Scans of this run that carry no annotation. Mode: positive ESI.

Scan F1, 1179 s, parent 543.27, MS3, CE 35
{"m_z": [340.207,358.242,453.180,471.425,351.300,250.053,244.020,525.043,483.549,268.233,226.103,481.561,470.717,413.581,322.063,280.390,414.204,472.666], "rel_int": [100,44,34,12,12,7,6,5,5,5,3,3,3,2,2,1,1,1]}

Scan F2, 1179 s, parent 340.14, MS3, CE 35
{"m_z": [250.053,124.923,148.037,268.141,112.965,190.428], "rel_int": [100,16,11,10,3,1]}

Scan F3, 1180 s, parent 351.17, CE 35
{"m_z": [220.059,201.801,132.023,149.073,204.011,333.376,305.124,130.120], "rel_int": [100,3,3,3,2,1,1,1]}

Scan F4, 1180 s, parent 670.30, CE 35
{"m_z": [605.737,532.321,376.868,496.449,533.293,608.063,610.336,567.274,489.264,552.367,519.061,539.279,602.132,625.315,623.890,424.133,464.310,641.071,628.497,499.342,320.161,652.406,479.128,493.123], "rel_int": [100,73,61,49,38,34,33,26,22,22,19,17,17,16,16,15,14,14,13,13,13,12,10,9]}

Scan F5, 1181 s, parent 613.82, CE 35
{"m_z": [460.350,482.268,394.188,577.038,556.276,498.229,394.878,497.052,596.052,461.254,483.162,555.421,583.152,553.371,554.617,467.185,547.716,567.363,464.044,524.499,525.239,548.426,593.609,402.049,512.973,445.278,565.437,496.340], "rel_int": [100,55,45,26,22,21,19,17,16,16,13,12,12,11,11,10,9,9,9,8,8,8,8,7,7,7,6,6]}

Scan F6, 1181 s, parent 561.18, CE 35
{"m_z": [543.356,340.157,460.204,489.314,544.326,471.201,357.810,502.796,445.500,430.002,501.540,250.074,244.128,465.854,472.436,514.991,484.418,461.265], "rel_int": [100,85,38,20,14,13,6,4,3,3,3,3,3,3,2,2,2,1]}

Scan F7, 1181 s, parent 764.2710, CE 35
{"m_z": [543.339,746.367,663.396,453.130,692.299,351.119,561.387,471.541,516.472,610.987,657.478,226.163,632.773,238.215,678.889], "rel_int": [100,19,11,10,9,4,2,2,2,1,1,1,1,1,1]}

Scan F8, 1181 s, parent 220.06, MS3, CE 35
{"m_z": [201.967,184.036,129.995,173.908,173.000], "rel_int": [100,23,11,5,2]}

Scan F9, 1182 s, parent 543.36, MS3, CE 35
{"m_z": [340.184,358.314,351.285,453.167,471.375,226.172,244.386,250.098,341.309,485.155,232.259,322.549,351.953,268.167,166.323,284.178,525.361,342.054], "rel_int": [100,63,34,27,20,13,8,6,5,5,4,4,3,3,2,2,2,2]}

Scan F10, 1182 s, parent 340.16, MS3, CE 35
{"m_z": [250.072,267.943,147.911,124.761,294.368,224.229,238.043], "rel_int": [100,19,12,6,6,4,3]}

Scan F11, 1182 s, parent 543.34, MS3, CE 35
{"m_z": [453.211,351.249,244.113,232.187,340.244,226.059,471.323,250.068,422.270,470.113], "rel_int": [100,65,27,17,16,14,10,3,1,1]}

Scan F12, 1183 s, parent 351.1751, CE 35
{"m_z": [220.001,132.066,201.949,202.857], "rel_int": [100,3,2,1]}

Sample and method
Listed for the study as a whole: food metagenome, blank sample
Instrument: LTQ-FT (Thermo Fisher Scientific)
Run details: food: Cheese (Parmesan); organism: food metagenome
Dataset: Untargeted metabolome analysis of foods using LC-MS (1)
